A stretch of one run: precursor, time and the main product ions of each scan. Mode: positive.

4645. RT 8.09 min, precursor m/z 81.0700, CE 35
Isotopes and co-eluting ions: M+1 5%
79.0545; 464 / 81.0704; 1000

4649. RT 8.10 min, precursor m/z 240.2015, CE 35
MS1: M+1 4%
71.8826; 826 / 80.9481; 879 / 146.8480; 1000 / 181.9866; 955 / 240.2016; 837

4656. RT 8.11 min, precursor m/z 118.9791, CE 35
69.0701; 1000 / 72.0811; 904 / 94.0585; 566 / 99.1377; 604

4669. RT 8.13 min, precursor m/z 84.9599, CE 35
53.0446; 1000 / 56.9219; 927 / 67.0167; 956

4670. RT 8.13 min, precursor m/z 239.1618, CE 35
65.9954; 179 / 67.0548; 206 / 96.8538; 183 / 181.1991; 185 / 239.1630; 1000

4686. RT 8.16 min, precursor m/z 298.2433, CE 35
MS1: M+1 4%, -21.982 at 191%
57.9045; 53 / 58.0002; 55 / 63.8963; 55 / 67.0070; 54 / 184.9510; 51 / 229.9861; 63 / 262.9341; 60 / 264.2983; 65 / 298.2446; 1000

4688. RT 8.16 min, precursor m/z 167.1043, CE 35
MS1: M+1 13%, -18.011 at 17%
56.9651; 115 / 58.9428; 40 / 70.9800; 65 / 84.9602; 1000 / 88.9908; 72 / 102.9708; 103 / 103.0063; 30 / 104.9484; 60 / 106.9644; 23 / 107.0014; 71 / 116.9864; 38 / 121.0170; 85 / 121.1014; 44 / 122.9591; 21

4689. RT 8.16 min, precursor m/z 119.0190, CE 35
60.0757; 757 / 73.0481; 604 / 73.0506; 556 / 73.0678; 617 / 87.0808; 1000

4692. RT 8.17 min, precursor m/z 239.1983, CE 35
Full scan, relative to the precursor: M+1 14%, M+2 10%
56.9585; 72 / 72.9594; 88 / 93.0238; 81 / 105.0701; 95 / 109.1012; 101 / 119.0856; 85 / 124.9516; 77 / 133.0459; 93 / 239.1991; 1000

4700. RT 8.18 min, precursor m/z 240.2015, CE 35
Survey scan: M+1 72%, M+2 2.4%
65.9669; 558 / 85.9148; 407 / 134.1076; 443 / 240.2024; 1000

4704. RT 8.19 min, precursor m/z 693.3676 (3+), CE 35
80.1161; 240 / 86.0970; 1000 / 132.1023; 582 / 173.5459; 388 / 219.1348; 391 / 238.1572; 262 / 252.3065; 246 / 312.6156; 238 / 361.9557; 253 / 693.3660; 365 / 699.8481; 232 / 1621.9193; 305 / 1751.8854; 299 / 1920.1447; 262

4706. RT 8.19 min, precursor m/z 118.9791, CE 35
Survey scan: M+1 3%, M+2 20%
55.8212; 987 / 66.7570; 835 / 84.2266; 1000 / 87.4063; 879 / 97.9152; 945 / 110.4778; 819

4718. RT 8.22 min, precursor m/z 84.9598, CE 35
50.3323; 1000 / 61.6886; 835 / 66.3979; 822 / 73.0601; 958 / 74.3597; 888

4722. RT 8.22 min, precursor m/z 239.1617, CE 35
57.0701; 236 / 80.9480; 291 / 113.9464; 182 / 147.0036; 201 / 168.1287; 245 / 169.0098; 186 / 220.8655; 253 / 239.1624; 1000

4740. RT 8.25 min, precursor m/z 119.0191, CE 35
53.9270; 1000 / 57.0459; 857 / 90.0330; 917 / 106.9408; 956

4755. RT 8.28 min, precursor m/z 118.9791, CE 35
50.7358; 775 / 60.3743; 890 / 60.8516; 953 / 74.0842; 772 / 91.0545; 1000

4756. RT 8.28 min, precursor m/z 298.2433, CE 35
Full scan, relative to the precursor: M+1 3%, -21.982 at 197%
152.0735; 63 / 163.0207; 67 / 185.1155; 117 / 229.9095; 75 / 236.9635; 91 / 241.1893; 66 / 298.2445; 1000

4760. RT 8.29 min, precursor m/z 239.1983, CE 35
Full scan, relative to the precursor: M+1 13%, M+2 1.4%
57.1572; 76 / 59.1871; 74 / 134.5747; 72 / 239.1989; 1000

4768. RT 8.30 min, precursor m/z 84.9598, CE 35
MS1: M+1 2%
54.7106; 936 / 60.1514; 924 / 60.1563; 963 / 60.9832; 799 / 71.1819; 917 / 74.0308; 934 / 74.4076; 1000

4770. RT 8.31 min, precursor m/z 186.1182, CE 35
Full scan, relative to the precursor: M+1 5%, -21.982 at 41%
93.0700; 341 / 97.9777; 279 / 107.0858; 568 / 121.0966; 295 / 178.0316; 394 / 186.1186; 1000

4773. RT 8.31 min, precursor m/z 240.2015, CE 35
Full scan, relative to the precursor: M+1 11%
51.2959; 406 / 56.6399; 399 / 65.6034; 414 / 96.8846; 438 / 173.5470; 1000 / 240.2030; 879

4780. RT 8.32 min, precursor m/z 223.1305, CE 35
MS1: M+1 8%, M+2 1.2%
149.0239; 234 / 150.9435; 80 / 179.8225; 104 / 185.8743; 90 / 191.1048; 1000 / 209.0126; 138 / 223.1312; 294

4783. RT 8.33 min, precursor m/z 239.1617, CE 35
58.9631; 231 / 118.0237; 227 / 184.9507; 217 / 239.1624; 1000

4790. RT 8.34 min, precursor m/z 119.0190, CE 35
69.0701; 1000 / 80.0298; 787 / 90.8817; 812 / 91.0545; 934

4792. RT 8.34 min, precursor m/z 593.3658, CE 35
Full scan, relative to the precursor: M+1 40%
66.9412; 302 / 70.0653; 721 / 127.0871; 367 / 149.9718; 289 / 149.9818; 354 / 149.9999; 277 / 183.1496; 837 / 211.1451; 536 / 240.1180; 284 / 266.2510; 283 / 326.2078; 1000 / 329.9337; 281 / 355.0689; 440 / 478.3047; 399

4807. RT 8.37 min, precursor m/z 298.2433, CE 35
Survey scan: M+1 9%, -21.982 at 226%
165.8899; 52 / 207.8624; 54 / 214.8747; 63 / 264.3170; 63 / 270.9434; 57 / 298.2447; 1000

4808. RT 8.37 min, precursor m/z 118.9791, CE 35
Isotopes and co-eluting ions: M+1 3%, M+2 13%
53.1833; 833 / 55.4066; 784 / 56.8519; 1000 / 72.9685; 916

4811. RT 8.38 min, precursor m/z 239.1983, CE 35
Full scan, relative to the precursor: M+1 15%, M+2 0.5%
66.0808; 65 / 67.9787; 70 / 69.8965; 63 / 81.0703; 71 / 154.1184; 69 / 165.2007; 60 / 197.0793; 69 / 201.1300; 60 / 211.2395; 72 / 239.1990; 1000

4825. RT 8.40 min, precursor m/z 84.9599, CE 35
62.1458; 921 / 67.9577; 1000 / 68.4392; 959

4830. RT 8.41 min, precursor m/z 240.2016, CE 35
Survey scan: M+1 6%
57.0028; 323 / 73.0858; 395 / 75.0512; 311 / 132.0793; 417 / 184.1430; 340 / 215.1210; 344 / 240.2027; 1000

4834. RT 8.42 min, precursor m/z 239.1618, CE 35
57.0702; 167 / 69.0398; 133 / 105.0704; 199 / 119.0861; 190 / 239.1629; 1000

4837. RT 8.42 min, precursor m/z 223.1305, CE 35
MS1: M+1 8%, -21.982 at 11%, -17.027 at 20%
51.9517; 377 / 69.0702; 367 / 149.0237; 1000 / 191.1044; 822 / 191.2196; 486 / 209.0122; 545 / 223.1313; 542

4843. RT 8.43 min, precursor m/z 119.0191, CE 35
55.7451; 979 / 62.4136; 757 / 72.0810; 960 / 83.2812; 1000 / 86.4179; 772 / 101.9720; 780

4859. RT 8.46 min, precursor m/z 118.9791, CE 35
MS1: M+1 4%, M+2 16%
69.0702; 939 / 72.0810; 1000 / 91.0250; 781 / 115.8360; 693

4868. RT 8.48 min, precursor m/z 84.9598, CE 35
58.5435; 989 / 65.8089; 1000

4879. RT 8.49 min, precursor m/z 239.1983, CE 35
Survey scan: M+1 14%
72.0708; 69 / 79.0544; 79 / 81.0703; 81 / 113.0602; 95 / 127.0754; 110 / 239.1991; 1000

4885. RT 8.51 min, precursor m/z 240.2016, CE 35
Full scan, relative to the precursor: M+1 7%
63.8842; 340 / 71.0295; 353 / 216.1236; 381 / 240.2022; 1000

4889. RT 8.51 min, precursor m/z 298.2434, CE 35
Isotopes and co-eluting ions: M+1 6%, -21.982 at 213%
151.8161; 73 / 199.9455; 69 / 273.7365; 69 / 298.2447; 1000

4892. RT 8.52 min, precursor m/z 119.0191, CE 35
51.1521; 913 / 52.8268; 853 / 58.2476; 850 / 58.5880; 1000 / 62.3596; 728 / 71.1156; 803 / 75.7143; 793 / 78.3230; 780 / 79.0980; 807 / 99.1879; 772 / 108.2736; 827

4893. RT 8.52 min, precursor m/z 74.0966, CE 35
53.5239; 129 / 56.3069; 116 / 56.7744; 125 / 61.1061; 118 / 65.4069; 114 / 74.0969; 1000

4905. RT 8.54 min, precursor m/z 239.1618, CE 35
72.0501; 174 / 77.8799; 188 / 113.0600; 218 / 127.0762; 204 / 129.9921; 168 / 133.1218; 200 / 141.0692; 215 / 196.9427; 192 / 239.1627; 1000

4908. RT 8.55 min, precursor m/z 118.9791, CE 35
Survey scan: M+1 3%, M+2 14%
51.1684; 818 / 63.5925; 1000 / 69.0702; 954 / 79.4081; 886 / 91.0545; 908 / 110.2697; 767

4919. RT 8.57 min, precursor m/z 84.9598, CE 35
56.5347; 1000 / 66.3342; 941 / 78.0202; 875

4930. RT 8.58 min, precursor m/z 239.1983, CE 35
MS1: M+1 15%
51.0246; 53 / 54.0856; 63 / 80.9481; 81 / 81.0702; 91 / 105.8558; 60 / 113.0599; 56 / 117.9301; 62 / 127.0759; 65 / 143.9562; 73 / 159.0229; 61 / 239.1988; 1000

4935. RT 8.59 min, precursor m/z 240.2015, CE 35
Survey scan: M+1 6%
55.9761; 699 / 62.9120; 861 / 155.0077; 938 / 170.0727; 883 / 240.2028; 1000

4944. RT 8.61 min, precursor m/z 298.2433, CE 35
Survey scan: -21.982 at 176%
169.8719; 49 / 197.9819; 46 / 260.7899; 45 / 298.2446; 1000

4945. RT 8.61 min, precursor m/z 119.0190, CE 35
58.3440; 844 / 61.3363; 852 / 87.0809; 1000 / 91.0544; 993 / 111.7804; 863

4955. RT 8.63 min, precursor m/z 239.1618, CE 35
133.0288; 223 / 201.9135; 187 / 239.1627; 1000

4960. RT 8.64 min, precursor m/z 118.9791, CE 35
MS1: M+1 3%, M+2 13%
51.1208; 1000 / 52.4605; 871 / 53.4330; 818 / 56.5156; 840 / 66.7636; 897 / 67.0618; 896 / 69.0702; 794 / 72.3477; 771 / 75.7204; 744

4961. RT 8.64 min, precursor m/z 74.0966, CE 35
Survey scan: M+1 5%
52.4000; 89 / 58.7364; 101 / 67.2939; 101 / 74.0969; 1000

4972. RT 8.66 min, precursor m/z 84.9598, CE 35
56.0051; 1000 / 56.4775; 896 / 58.4871; 876 / 59.0259; 866 / 63.3530; 897 / 67.6500; 881 / 68.0767; 852

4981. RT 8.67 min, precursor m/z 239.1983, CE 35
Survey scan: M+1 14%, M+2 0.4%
56.0123; 85 / 66.0261; 96 / 81.0703; 99 / 95.0858; 106 / 97.9220; 97 / 163.0588; 95 / 239.1990; 1000

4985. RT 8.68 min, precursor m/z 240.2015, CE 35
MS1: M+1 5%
51.0444; 716 / 51.9546; 852 / 56.0378; 825 / 76.9193; 789 / 97.9193; 757 / 108.9592; 802 / 188.2164; 866 / 189.1395; 748 / 240.2027; 1000

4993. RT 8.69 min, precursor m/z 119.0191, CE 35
53.4214; 987 / 63.3901; 865 / 68.9802; 951 / 78.6191; 977 / 79.2473; 1000 / 83.8055; 844 / 91.0545; 917 / 93.8771; 885

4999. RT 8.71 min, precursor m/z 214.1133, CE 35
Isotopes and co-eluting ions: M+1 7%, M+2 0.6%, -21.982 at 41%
57.0701; 27 / 72.9700; 22 / 95.0496; 42 / 183.9946; 24 / 214.1139; 1000

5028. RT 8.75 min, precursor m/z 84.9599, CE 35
51.9977; 795 / 54.2099; 822 / 55.1416; 862 / 59.5905; 766 / 63.2837; 978 / 69.1624; 1000 / 70.3795; 845 / 71.4154; 930 / 75.4974; 782 / 76.5777; 897

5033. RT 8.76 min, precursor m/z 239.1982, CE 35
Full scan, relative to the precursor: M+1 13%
67.0545; 87 / 73.0630; 79 / 111.1017; 84 / 119.0862; 144 / 123.0444; 151 / 187.7745; 98 / 216.7758; 89 / 239.1993; 1000

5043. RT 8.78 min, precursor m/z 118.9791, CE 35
54.6233; 792 / 63.1427; 885 / 66.3482; 793 / 72.0812; 960 / 85.2997; 878 / 103.5076; 907 / 104.2700; 965 / 106.4523; 1000

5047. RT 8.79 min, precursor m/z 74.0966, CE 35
56.3624; 89 / 58.3497; 97 / 59.4487; 85 / 70.0878; 81 / 74.0969; 1000

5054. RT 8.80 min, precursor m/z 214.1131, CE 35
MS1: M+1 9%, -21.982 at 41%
59.8891; 133 / 72.9047; 120 / 74.9169; 128 / 85.9577; 132 / 95.0496; 242 / 145.9162; 126 / 160.8154; 146 / 214.1137; 1000

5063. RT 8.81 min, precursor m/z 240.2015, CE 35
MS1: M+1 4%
91.0543; 392 / 102.8608; 353 / 120.1030; 361 / 146.9719; 354 / 168.8545; 410 / 172.8045; 428 / 221.1068; 367 / 240.2021; 1000

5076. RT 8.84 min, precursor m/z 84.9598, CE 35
51.0450; 880 / 53.0599; 882 / 54.0401; 1000 / 54.0498; 966 / 55.9128; 841 / 59.8900; 938 / 61.9332; 886 / 66.0592; 890 / 66.9220; 907 / 67.9245; 875 / 71.9200; 846 / 75.9406; 900 / 79.8859; 916 / 81.0206; 954

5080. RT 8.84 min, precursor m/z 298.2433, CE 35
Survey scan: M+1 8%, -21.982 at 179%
51.0649; 51 / 85.8904; 43 / 95.1007; 45 / 152.0855; 47 / 220.8483; 65 / 238.8765; 50 / 298.2446; 1000

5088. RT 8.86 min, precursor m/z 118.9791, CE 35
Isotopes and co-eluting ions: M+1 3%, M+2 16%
52.1827; 736 / 53.3718; 784 / 53.7264; 879 / 55.4692; 795 / 74.6627; 1000

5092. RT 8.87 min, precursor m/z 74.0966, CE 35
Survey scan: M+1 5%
50.2026; 80 / 63.4690; 106 / 63.8358; 73 / 63.9122; 84 / 74.0969; 1000

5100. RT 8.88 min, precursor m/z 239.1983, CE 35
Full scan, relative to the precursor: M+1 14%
55.0183; 79 / 64.0832; 71 / 69.0500; 81 / 81.0700; 70 / 87.8683; 63 / 105.0337; 74 / 105.0701; 68 / 123.0444; 165 / 151.0758; 90 / 173.0672; 66 / 239.1991; 1000

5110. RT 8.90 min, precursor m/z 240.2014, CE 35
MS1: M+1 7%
84.8818; 994 / 123.8870; 979 / 162.1018; 839 / 168.0661; 929 / 223.1916; 866 / 240.2022; 1000

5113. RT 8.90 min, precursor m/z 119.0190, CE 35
50.8757; 632 / 65.1635; 721 / 86.2909; 746 / 88.6039; 1000 / 93.0676; 699

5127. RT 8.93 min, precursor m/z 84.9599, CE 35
51.9012; 855 / 54.0860; 866 / 56.8198; 1000 / 57.4999; 991 / 62.6189; 805 / 67.9854; 988 / 79.2341; 827

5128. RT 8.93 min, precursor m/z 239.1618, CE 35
61.0561; 150 / 131.1484; 146 / 219.1628; 132 / 219.9680; 140 / 239.1631; 1000

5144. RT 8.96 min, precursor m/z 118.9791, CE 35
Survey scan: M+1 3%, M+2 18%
50.3336; 848 / 50.7495; 814 / 67.9066; 995 / 105.6970; 1000

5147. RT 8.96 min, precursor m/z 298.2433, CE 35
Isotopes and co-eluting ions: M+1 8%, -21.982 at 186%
65.9682; 48 / 71.9966; 54 / 73.0788; 54 / 88.0763; 81 / 141.1429; 48 / 298.2445; 1000

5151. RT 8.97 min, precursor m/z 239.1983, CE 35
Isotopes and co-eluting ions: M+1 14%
50.9996; 61 / 58.0595; 63 / 91.0548; 69 / 132.8975; 69 / 133.0794; 63 / 147.0942; 66 / 239.1989; 1000

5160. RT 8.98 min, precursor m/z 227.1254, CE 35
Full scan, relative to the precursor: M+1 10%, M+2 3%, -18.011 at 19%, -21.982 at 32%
67.0545; 178 / 69.0701; 189 / 83.0857; 192 / 84.9600; 556 / 102.8754; 151 / 124.1679; 161 / 169.1454; 140 / 227.1265; 1000

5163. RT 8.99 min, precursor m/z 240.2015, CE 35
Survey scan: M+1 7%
91.0044; 411 / 153.0921; 427 / 229.0513; 448 / 240.2025; 1000

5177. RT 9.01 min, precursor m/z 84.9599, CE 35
50.0186; 774 / 51.3966; 748 / 51.5204; 904 / 79.5946; 792 / 82.4262; 1000

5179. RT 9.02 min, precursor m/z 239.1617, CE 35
51.9669; 169 / 61.0794; 158 / 61.0809; 166 / 70.0851; 157 / 79.0368; 143 / 105.0340; 181 / 124.1641; 161 / 172.1835; 181 / 178.8260; 166 / 226.9938; 153 / 239.1625; 1000

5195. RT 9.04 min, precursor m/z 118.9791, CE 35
68.6204; 964 / 70.2294; 1000 / 71.7148; 940 / 76.0225; 993 / 84.7489; 974

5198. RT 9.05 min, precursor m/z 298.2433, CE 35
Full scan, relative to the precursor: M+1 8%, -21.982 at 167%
62.9585; 54 / 71.1040; 44 / 241.0114; 52 / 298.2446; 1000

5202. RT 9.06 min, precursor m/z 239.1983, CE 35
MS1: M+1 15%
81.0701; 68 / 105.0338; 128 / 109.1015; 66 / 134.9016; 66 / 239.1992; 1000

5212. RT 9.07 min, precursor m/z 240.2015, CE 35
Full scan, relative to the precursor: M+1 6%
54.0255; 403 / 57.9928; 405 / 94.9392; 434 / 103.0750; 413 / 122.8536; 464 / 131.0862; 1000 / 240.2026; 891

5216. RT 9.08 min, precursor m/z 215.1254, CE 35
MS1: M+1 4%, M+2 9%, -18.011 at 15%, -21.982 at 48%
52.9239; 52 / 57.0356; 50 / 62.9369; 49 / 67.0546; 71 / 68.9655; 52 / 73.9332; 48 / 81.0700; 77 / 114.1466; 59 / 128.0356; 47 / 135.9759; 52 / 160.0822; 49 / 215.1262; 1000

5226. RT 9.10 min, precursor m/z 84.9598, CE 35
51.9631; 903 / 52.0699; 828 / 53.9572; 821 / 54.0462; 801 / 56.9256; 768 / 59.0501; 697 / 61.9986; 771 / 63.0382; 826 / 63.8847; 1000 / 65.0713; 709 / 69.0650; 819 / 70.8973; 980 / 71.9347; 910 / 73.0001; 790

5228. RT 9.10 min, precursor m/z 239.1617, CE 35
57.0701; 167 / 101.0126; 129 / 105.0337; 140 / 123.0442; 141 / 222.9827; 121 / 239.1626; 1000

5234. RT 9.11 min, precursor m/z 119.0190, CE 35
67.6608; 789 / 72.2850; 783 / 76.5436; 778 / 81.3566; 1000 / 88.7108; 785

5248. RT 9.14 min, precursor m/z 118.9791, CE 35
50.0455; 601 / 63.9272; 568 / 72.0811; 1000 / 87.0806; 513 / 101.9516; 540

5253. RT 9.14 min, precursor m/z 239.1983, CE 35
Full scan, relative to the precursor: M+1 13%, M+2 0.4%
58.9136; 69 / 68.0206; 75 / 95.0859; 92 / 107.0862; 80 / 137.0604; 143 / 142.8849; 63 / 153.0679; 65 / 179.7820; 67 / 239.1992; 1000

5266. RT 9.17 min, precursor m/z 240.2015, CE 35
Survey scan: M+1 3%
84.9834; 1000 / 103.0150; 840 / 178.0329; 887 / 240.2040; 895

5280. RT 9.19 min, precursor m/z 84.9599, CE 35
50.0125; 910 / 51.8897; 906 / 60.1352; 1000 / 61.5361; 783 / 62.1048; 802

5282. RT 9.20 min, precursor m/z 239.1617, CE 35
55.0687; 133 / 57.9933; 134 / 60.0543; 162 / 81.0704; 179 / 150.1403; 167 / 165.2104; 156 / 239.1623; 1000

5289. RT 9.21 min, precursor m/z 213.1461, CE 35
55.0545; 115 / 67.0546; 100 / 71.0493; 106 / 79.0543; 89 / 84.8735; 78 / 84.9600; 244 / 93.0703; 84 / 122.1592; 78 / 213.1469; 1000

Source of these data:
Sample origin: Vibrio cholerae
Acquired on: Thermo Fusion Orbitrap
Strain: N16961 background
Material: bacterial cells
Method: rp pos
Run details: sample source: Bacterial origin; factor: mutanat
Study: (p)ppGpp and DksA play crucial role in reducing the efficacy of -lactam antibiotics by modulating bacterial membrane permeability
